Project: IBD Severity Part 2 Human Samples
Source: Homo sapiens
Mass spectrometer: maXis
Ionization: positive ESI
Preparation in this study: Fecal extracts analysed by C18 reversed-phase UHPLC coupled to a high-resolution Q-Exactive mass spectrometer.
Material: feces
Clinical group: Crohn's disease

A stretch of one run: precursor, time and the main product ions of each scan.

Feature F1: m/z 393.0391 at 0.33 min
mz,intensity
174.991,100
156.980,94
193.002,61
275.007,17
138.969,15
110.975,9
211.013,8
293.018,8
128.985,5
157.984,4
194.005,3
175.993,3
256.996,3
146.996,2
110.071,2
176.993,2
276.008,1
158.983,1

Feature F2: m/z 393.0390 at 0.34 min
mz,intensity
156.980,100
174.991,91
193.001,56
275.008,18
138.970,17
110.974,10
211.012,8
128.985,6
293.017,5
175.994,5
157.984,5
194.005,4
256.997,3
146.995,2
56.964,1
195.002,1
158.982,1
165.005,1

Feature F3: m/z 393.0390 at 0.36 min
mz,intensity
174.991,100
156.981,98
193.002,73
138.970,14
275.007,11
293.018,9
211.013,9
110.975,7
128.986,6
175.994,5
157.984,4
194.006,4
256.999,3
146.997,2
276.011,2
56.966,2
176.992,1
165.008,1

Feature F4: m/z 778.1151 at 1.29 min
mz,intensity
144.080,100
161.108,37
157.083,29
622.030,22
145.082,6
157.047,5
383.356,5
356.907,4

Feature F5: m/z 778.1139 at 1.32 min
mz,intensity
144.080,100
161.106,31
622.027,29
157.082,21
162.119,5
145.081,4
644.011,3

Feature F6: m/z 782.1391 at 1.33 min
mz,intensity
144.080,100
161.107,33
622.026,20
157.083,11
145.084,10
162.111,7
623.039,3
705.834,2

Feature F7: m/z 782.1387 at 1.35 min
mz,intensity
144.080,100
622.027,19
161.107,19
145.084,11
157.082,11
162.111,4
644.009,3
175.034,2

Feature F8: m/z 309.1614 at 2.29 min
mz,intensity
275.091,100
225.075,76
181.049,41
173.052,21
280.122,21
151.037,20
129.025,19
226.079,11
231.063,10
260.071,9
276.093,8
274.049,6
104.105,5
261.069,5
86.096,4
153.048,4
168.062,3
291.065,3

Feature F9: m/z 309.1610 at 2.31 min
mz,intensity
275.090,100
225.076,87
181.049,39
231.065,27
129.025,24
151.038,23
173.052,22
276.095,17
260.068,16
226.079,13
280.121,11
309.157,6
126.067,5
86.097,4
104.106,4
291.062,4
261.074,3
60.081,3

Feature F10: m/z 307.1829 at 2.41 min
mz,intensity
181.049,100
275.091,74
129.026,65
231.065,50
225.073,34
151.039,23
260.069,21
242.057,16
203.033,13
153.054,13
220.034,11
182.056,11
232.068,10
137.025,10
263.065,9
173.049,9
215.030,8
123.039,8

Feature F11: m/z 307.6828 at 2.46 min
mz,intensity
275.091,100
225.076,64
181.049,40
173.052,31
151.037,25
280.122,19
231.067,15
129.027,14
276.092,12
260.071,7
104.107,5
154.050,5
226.077,5
86.097,4
182.047,4
126.068,4
305.159,4
160.033,3

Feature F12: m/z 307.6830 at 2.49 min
mz,intensity
275.090,100
225.075,86
181.050,46
173.053,30
276.096,23
129.024,20
260.071,15
151.037,14
226.079,12
280.121,12
231.062,10
198.059,8
154.051,6
261.071,5
272.111,5
242.055,5
104.107,5
228.125,5

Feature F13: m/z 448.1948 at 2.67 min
mz,intensity
418.651,100
419.154,63
200.140,54
419.658,21
228.134,19
155.117,15
86.095,12
201.139,12
116.070,11
148.062,11
225.073,10
217.081,9
248.117,9
382.175,8
229.134,7
219.131,7
342.120,6
203.113,6

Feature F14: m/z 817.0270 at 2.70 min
mz,intensity
419.004,100
421.002,75
422.999,32
420.008,14
422.002,8
495.010,4
417.985,4
221.021,4
622.039,4
668.253,3
223.019,3
240.980,3
510.170,3
588.382,3

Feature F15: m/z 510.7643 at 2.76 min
mz,intensity
230.113,100
213.089,18
70.065,16
483.204,14
72.079,14
129.101,14
482.200,13
239.110,11
189.084,8
156.076,8
229.148,7
118.086,7
231.107,7
336.138,6
447.269,6
110.077,5
175.078,5
101.071,5

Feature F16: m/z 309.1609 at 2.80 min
mz,intensity
275.089,100
225.075,48
151.038,45
173.051,41
129.025,38
181.050,37
231.064,27
260.070,21
276.095,16
280.123,11
86.094,10
274.044,10
182.049,9
251.091,9
276.067,8
203.089,8
169.052,8
198.056,7

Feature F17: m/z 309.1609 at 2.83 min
mz,intensity
275.092,100
225.075,73
129.026,46
173.050,31
181.049,30
151.038,21
276.097,20
231.067,18
250.081,9
260.067,8
275.055,7
73.026,7
226.076,7
251.103,7
84.081,7
142.025,6
129.101,5
181.078,5

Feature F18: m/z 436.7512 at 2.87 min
mz,intensity
86.096,100
229.155,41
387.197,32
385.256,26
143.116,22
368.231,21
117.065,20
269.121,16
112.086,13
115.085,12
322.073,11
145.061,11
60.045,10
386.258,9
203.103,9
258.143,9
388.203,9
231.099,8

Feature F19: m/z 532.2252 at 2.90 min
mz,intensity
473.144,100
474.150,19
275.091,11
265.085,7
532.217,6
475.152,5
231.062,5
293.081,5
297.110,5
276.098,4
342.105,4
351.086,3
237.083,3
325.109,3
120.080,3
129.104,3
110.070,2
229.119,2

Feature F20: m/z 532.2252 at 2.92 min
mz,intensity
473.144,100
474.149,26
275.092,14
297.112,8
475.150,7
325.109,6
342.109,6
293.083,5
143.034,5
265.086,5
532.217,4
231.063,4
294.085,3
357.138,2
276.092,2
233.063,2
319.079,2
326.108,2

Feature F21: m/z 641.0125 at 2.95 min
mz,intensity
342.169,100
639.364,48
413.203,45
602.011,16
298.210,15
343.174,14
401.193,14
414.205,12
395.165,12
136.071,12
227.176,12
310.173,11
404.107,11
446.122,11
495.232,10
534.175,10

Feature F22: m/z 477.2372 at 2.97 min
mz,intensity
279.139,100
120.081,62
215.136,46
129.104,45
70.064,38
110.071,37
127.049,35
164.106,34
293.124,33
84.079,30
201.124,24

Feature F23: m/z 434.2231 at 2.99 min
mz,intensity
107.048,100
183.063,72
123.043,67
193.085,56
155.070,51
87.043,38
140.047,25
95.048,23
194.088,15
124.046,14
86.096,9
270.121,9
434.217,8
252.159,8
84.044,7
88.047,7
117.102,7
72.080,7

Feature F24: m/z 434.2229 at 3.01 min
mz,intensity
107.049,100
183.064,80
123.044,77
155.070,57
87.043,54
193.086,48
95.049,19
140.049,16
184.069,16
252.159,13
156.074,12
86.095,11
108.050,9
120.080,9
194.086,7
77.039,7
89.060,6
84.080,6

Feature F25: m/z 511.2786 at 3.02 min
mz,intensity
187.106,100
284.164,50
245.076,41
217.084,38
213.125,31
116.071,30
84.046,26
180.104,24
227.063,23
120.066,22
231.093,22
239.151,21
252.162,21
136.072,21
325.121,21
226.121,20
110.070,20
126.056,19

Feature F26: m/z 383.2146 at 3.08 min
mz,intensity
129.102,100
70.065,60
313.234,50
120.081,45
157.108,39
200.138,33
270.194,27
242.195,25
84.080,23
225.172,22
112.086,19
368.188,18
86.098,17
88.039,16
262.147,14
314.234,13
326.172,12
180.102,11

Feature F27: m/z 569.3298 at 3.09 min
mz,intensity
229.094,100
328.159,47
212.064,15
300.164,14
129.101,12
424.218,11
230.094,11
441.245,9
229.156,9
329.173,8
283.145,8
567.213,7
272.173,7
311.138,7
255.150,6
524.773,5
442.245,5
349.207,5

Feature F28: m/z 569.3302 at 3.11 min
mz,intensity
229.092,100
328.161,45
212.065,17
272.169,16
329.161,15
300.164,12
230.092,10
86.097,9
184.071,8
330.170,8
72.080,8
213.119,7
311.135,7
201.094,6
486.299,6
555.290,6
266.116,6
126.054,5

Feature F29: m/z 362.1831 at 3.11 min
mz,intensity
107.049,100
169.050,70
242.138,31
183.065,27
201.125,22
165.057,22
331.096,18
86.095,16
214.144,16
362.183,12
231.113,10
108.048,8
72.080,8
239.083,8
166.085,7
171.148,7
120.078,7
97.025,6

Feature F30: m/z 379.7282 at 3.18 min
mz,intensity
86.096,100
132.101,65
286.151,46
241.129,41
187.145,25
72.081,19
112.087,19
258.156,18
227.098,16
343.099,14
269.125,12
256.048,12
215.136,11
116.070,10
370.173,10
356.154,10
287.153,9
110.070,9
